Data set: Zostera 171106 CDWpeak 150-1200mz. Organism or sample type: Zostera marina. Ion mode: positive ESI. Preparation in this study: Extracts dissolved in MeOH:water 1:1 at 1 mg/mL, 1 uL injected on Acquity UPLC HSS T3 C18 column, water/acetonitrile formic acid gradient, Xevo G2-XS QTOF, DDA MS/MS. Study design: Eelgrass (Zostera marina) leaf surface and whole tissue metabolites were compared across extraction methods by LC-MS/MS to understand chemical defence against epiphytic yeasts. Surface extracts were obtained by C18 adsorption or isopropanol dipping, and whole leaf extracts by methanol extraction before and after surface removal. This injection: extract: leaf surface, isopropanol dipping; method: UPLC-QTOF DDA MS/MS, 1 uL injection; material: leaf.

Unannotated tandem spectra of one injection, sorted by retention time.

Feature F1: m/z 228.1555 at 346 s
[191.1256,999]  [193.1586,472]  [175.1523,425]  [175.1441,370]  [207.1329,290]  [211.1726,287]  [210.1873,121]  [176.1510,113]  [186.9547,110]  [194.1607,62]  [189.9718,59]  [151.1545,44]  [189.9324,44]  [209.9755,40]

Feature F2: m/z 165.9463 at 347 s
[155.9731,999]

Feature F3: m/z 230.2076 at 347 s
[191.1239,999]  [189.9387,64]  [189.9717,46]

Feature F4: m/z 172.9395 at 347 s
[158.0015,999]  [156.0585,133]  [159.1137,75]  [153.9974,62]  [159.0093,55]  [152.0639,46]

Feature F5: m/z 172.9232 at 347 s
[158.0005,999]  [156.0576,114]  [155.0803,93]  [157.1008,93]  [151.8629,78]  [159.0043,78]  [159.1000,59]  [156.0386,54]

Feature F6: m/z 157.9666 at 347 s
[156.1754,999]

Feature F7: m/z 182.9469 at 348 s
[155.0952,999]  [151.0742,692]  [165.0819,500]  [176.7944,465]  [158.1626,352]  [165.9689,329]  [172.0892,318]  [163.1075,307]  [171.1726,284]

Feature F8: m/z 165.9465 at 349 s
[155.9732,999]

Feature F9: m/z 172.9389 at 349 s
[158.0025,999]  [157.0998,146]  [152.0438,139]  [159.0063,133]  [158.0591,129]  [157.1115,73]

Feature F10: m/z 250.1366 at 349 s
[190.9334,999]  [250.1384,912]  [151.1214,788]  [236.2346,582]  [206.1475,508]  [159.0300,442]  [211.1419,441]  [169.0198,420]  [194.9500,406]  [232.0153,383]  [190.9258,354]  [191.0082,346]  [166.9579,324]  [189.0651,324]  [209.8964,317]  [208.9535,295]  [161.0609,287]  [167.9241,287]  [224.1892,287]  [209.9288,280]  [211.0243,280]  [208.1856,273]  [210.0153,273]

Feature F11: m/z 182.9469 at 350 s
[151.0722,999]  [154.0461,725]  [165.9918,709]  [181.0998,580]  [150.1338,435]  [172.1309,403]

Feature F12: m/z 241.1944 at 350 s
[200.0002,999]  [156.0061,286]  [201.0082,231]  [155.0043,189]  [180.0921,176]  [183.9304,146]  [226.1835,128]  [225.0058,112]  [223.0281,107]  [201.2097,101]  [159.9642,96]  [199.9215,93]

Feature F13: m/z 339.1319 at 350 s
[240.2318,999]  [301.0761,226]

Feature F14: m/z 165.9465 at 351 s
[155.9720,999]

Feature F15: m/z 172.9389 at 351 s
[158.0047,999]  [157.9945,129]  [159.1088,122]  [159.1029,121]  [153.0839,86]  [153.0315,68]  [158.9643,65]

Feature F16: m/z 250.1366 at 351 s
[209.0125,999]  [168.9787,391]  [209.0293,381]  [213.1458,268]  [190.9315,262]  [207.9808,261]  [209.9365,174]  [233.0830,174]  [213.0089,170]  [168.9896,168]  [193.1619,161]  [187.0122,157]  [208.0330,154]  [208.0404,150]  [222.1162,144]  [191.1233,140]  [211.0076,137]  [194.9526,134]  [190.9426,130]  [210.9867,127]

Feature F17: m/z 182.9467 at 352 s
[168.0043,999]  [153.0877,852]  [165.0645,852]  [156.0333,829]  [173.9199,779]  [152.0049,609]  [178.1224,609]  [167.0456,585]

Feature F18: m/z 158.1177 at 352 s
[158.1533,999]  [158.0952,183]  [158.0023,112]  [157.0880,9]

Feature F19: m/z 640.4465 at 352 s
[599.2474,999]  [472.3262,735]  [226.2541,659]  [502.5186,483]  [322.2223,450]  [409.9341,450]

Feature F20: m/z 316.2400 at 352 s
[280.2665,999]  [280.2559,512]  [254.2585,475]  [199.1579,469]  [236.8248,450]  [236.8360,443]  [196.8750,441]  [235.8868,418]  [281.2632,389]  [237.8859,338]  [298.2716,318]  [300.2970,275]  [182.0388,269]  [275.1445,258]  [297.1610,252]  [279.0927,240]  [233.1967,235]  [274.0965,235]  [234.9076,223]  [282.2773,223]  [258.8869,218]  [279.8703,218]  [185.1307,206]  [258.8626,195]  [235.0276,189]  [203.0133,183]  [228.9832,177]  [276.0462,166]  [199.1334,160]  [229.1697,160]

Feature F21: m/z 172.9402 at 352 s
[158.0043,999]  [159.1030,112]  [157.0842,76]  [157.0933,73]

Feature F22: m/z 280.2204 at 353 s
[238.9771,999]  [241.8846,947]  [201.0470,696]  [241.8954,667]  [213.8949,652]  [240.9765,579]  [239.8928,491]  [242.8870,464]  [250.2525,368]  [223.8840,276]  [200.0032,276]  [199.9936,246]  [201.0565,221]  [240.8913,202]  [242.9547,196]  [185.1340,192]  [202.0075,176]  [242.0162,174]  [156.0080,166]  [202.0588,160]  [211.8850,146]  [240.2411,146]  [202.0505,144]  [253.9863,142]  [240.9533,138]

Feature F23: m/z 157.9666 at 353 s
[158.1531,999]  [158.0961,326]  [158.0028,155]  [157.0844,25]  [157.1048,12]  [157.0020,8]  [157.1411,7]  [157.0981,6]

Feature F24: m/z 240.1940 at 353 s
[200.0000,999]  [200.2347,481]  [160.9484,240]  [156.0099,206]  [156.0236,197]  [155.0037,188]  [199.0315,104]  [161.9584,95]  [199.9422,91]  [212.0868,89]  [158.9930,87]  [201.0128,84]  [180.9769,82]  [156.0010,80]  [199.9718,80]  [198.9766,74]  [199.9241,72]  [160.0301,67]  [164.9382,65]

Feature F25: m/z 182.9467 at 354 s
[164.0596,999]  [155.0895,589]  [165.0557,282]  [167.1405,241]  [163.0394,214]  [166.9873,193]  [151.0818,179]  [178.1277,179]  [178.9955,172]

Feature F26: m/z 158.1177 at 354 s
[158.1537,999]  [158.0965,431]  [158.0016,155]  [158.0683,14]  [157.1018,13]  [157.0842,8]

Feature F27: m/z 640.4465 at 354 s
[372.8761,999]  [320.1535,765]  [563.7488,744]  [505.2375,701]  [612.2372,701]  [428.8853,616]  [378.3580,595]  [606.3201,595]  [503.0469,574]  [403.9236,553]  [506.2155,553]  [291.0923,489]  [466.7965,489]  [471.9942,489]  [599.6038,489]  [161.0950,467]  [438.9396,467]  [272.1488,446]  [311.0506,446]  [337.1628,446]  [464.4028,446]  [485.3145,446]  [610.3734,446]  [624.7667,446]  [339.2203,425]  [390.7518,425]  [411.8601,425]  [517.6178,425]  [533.9216,425]  [535.0679,425]  [537.2238,425]  [556.0765,425]  [283.2623,404]  [388.8031,404]  [393.9908,404]  [447.1954,404]

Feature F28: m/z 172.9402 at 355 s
[158.0004,999]  [159.0044,113]  [149.9715,100]  [158.9607,95]  [153.9776,84]  [159.1112,84]  [157.8119,63]  [159.0168,63]  [156.9555,58]  [158.1025,53]

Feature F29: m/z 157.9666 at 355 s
[158.1542,999]  [158.0957,681]  [158.0031,332]  [157.0985,44]  [157.0896,17]  [158.1180,17]  [158.0704,15]  [157.1172,13]  [157.0811,6]  [157.0734,6]

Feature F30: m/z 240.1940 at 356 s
[200.0043,999]  [199.9937,571]  [156.0159,446]  [226.1774,262]  [159.9710,223]  [158.9439,202]  [156.0062,201]  [160.9259,165]  [198.9917,157]  [185.9866,157]  [206.9450,132]  [200.9656,130]  [200.0236,129]  [198.9810,123]  [163.1447,119]  [201.0085,116]  [226.0149,110]  [197.9446,99]  [157.0076,98]  [155.9857,88]  [180.0299,88]  [184.9036,88]  [198.9231,88]  [225.0650,88]  [172.8659,85]  [179.9691,83]

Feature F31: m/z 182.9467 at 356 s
[153.0919,999]  [153.9998,662]  [154.8599,648]  [162.9092,621]  [165.0861,540]  [165.0544,446]  [166.9829,324]  [178.9837,319]

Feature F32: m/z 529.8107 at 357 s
[445.7731,999]  [415.8182,624]  [446.2716,614]  [352.8511,545]  [350.0446,525]  [184.0754,505]  [445.7899,475]  [486.3813,466]  [335.0741,456]  [335.0894,446]

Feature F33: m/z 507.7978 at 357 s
[423.7422,999]  [423.7727,962]  [305.1806,915]  [301.8421,832]  [258.8673,799]  [199.1392,786]  [389.7931,716]  [383.8439,633]  [367.9323,616]  [402.1799,599]  [405.1483,599]  [345.0716,583]  [199.0366,566]  [339.1792,566]  [363.8163,566]  [394.2193,550]  [407.8763,550]  [493.8104,533]  [385.8159,500]  [244.0100,483]  [424.2487,483]  [468.2943,483]  [216.1059,466]  [312.1476,466]  [397.2581,466]  [425.8225,466]  [199.1302,457]  [188.0182,449]  [283.2795,449]  [326.7070,449]  [369.8043,449]  [396.6816,449]  [424.7783,449]

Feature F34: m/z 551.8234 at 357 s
[467.8047,999]  [467.7801,913]  [335.1590,599]  [439.1799,542]  [227.2641,523]  [402.2086,514]  [453.7755,514]  [349.2085,485]  [454.6648,428]  [304.6824,361]  [321.1903,352]  [283.2104,323]  [287.0729,323]  [388.7663,323]  [485.8709,323]  [375.7897,304]  [333.8374,276]  [389.8015,276]  [453.2614,276]  [339.9434,266]  [361.9413,266]  [392.0016,266]  [440.7932,266]

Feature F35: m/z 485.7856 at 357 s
[349.3145,999]  [365.1424,634]  [344.0745,572]  [444.2097,541]  [240.2382,531]  [445.9934,479]  [401.7658,437]  [364.7520,427]  [312.9897,406]  [290.1385,385]  [214.9820,375]  [436.2477,375]  [433.1198,364]  [301.0733,312]  [402.0797,302]  [467.2938,302]  [476.4888,302]  [297.2549,281]  [385.8229,281]  [199.1597,271]  [403.9206,271]  [185.1449,260]  [196.9854,260]  [342.9677,260]  [263.1310,250]  [451.2498,250]  [318.1309,239]  [325.2008,239]  [366.1109,239]  [383.1560,239]  [447.0799,239]  [246.1838,229]  [249.0835,229]

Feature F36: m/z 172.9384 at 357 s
[158.0031,999]  [153.0669,84]  [154.1021,70]  [157.1075,68]  [153.9825,51]  [159.1031,48]  [157.9663,44]

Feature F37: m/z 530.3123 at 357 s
[410.7514,999]  [283.1834,535]  [446.2776,496]  [307.7646,448]  [507.8507,440]  [445.7796,423]  [327.2062,400]  [406.8047,368]  [450.1083,368]  [304.6840,304]  [409.6751,304]  [513.3044,304]  [447.1617,296]  [474.2921,288]  [303.0399,280]  [440.3781,280]  [451.9251,272]  [200.0008,256]  [390.7634,256]  [171.0960,240]  [251.1815,240]  [446.7685,240]  [425.3815,232]  [265.1917,224]  [411.1583,224]  [445.9901,224]  [512.9921,224]  [185.0375,208]  [185.1336,208]  [279.2312,200]  [333.0262,192]  [352.3627,192]  [360.1552,192]  [365.1507,192]  [386.1648,192]  [407.7131,184]

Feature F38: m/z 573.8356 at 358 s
[461.2264,999]  [333.1684,827]  [370.7201,807]  [466.8451,711]  [196.0320,692]  [400.8764,673]  [424.8748,634]  [185.1039,615]  [427.2748,596]  [260.0021,577]  [272.8804,557]  [361.8574,557]  [536.4721,538]  [564.7092,538]  [298.9170,519]  [327.0517,519]  [341.9570,519]  [454.2256,519]  [481.0686,519]  [421.1779,500]  [235.8743,480]  [322.0557,461]  [325.2297,461]  [457.4455,461]  [355.1693,442]  [371.7525,442]  [473.0112,442]  [214.0068,423]  [324.8454,423]  [384.6823,423]  [523.2180,423]

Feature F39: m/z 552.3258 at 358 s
[435.8477,999]  [430.1790,924]  [385.7154,905]  [199.1327,716]  [463.0724,716]  [236.1026,679]  [243.1634,679]  [341.1750,679]  [434.7916,679]  [319.0552,660]  [333.0817,660]  [457.2272,660]  [288.1205,622]  [432.8285,622]  [334.1405,603]  [245.1357,584]  [414.0940,584]  [314.1566,566]  [155.0769,546]  [157.1008,546]  [252.1995,546]  [280.1186,528]  [290.1600,528]  [375.4005,528]  [342.0529,509]  [420.0958,509]  [330.1662,490]  [464.7483,490]  [445.0094,471]  [330.1482,452]  [535.3980,452]  [547.2606,452]  [324.6983,433]  [184.0761,415]  [355.0937,415]  [379.8094,415]

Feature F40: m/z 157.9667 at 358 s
[156.1263,999]
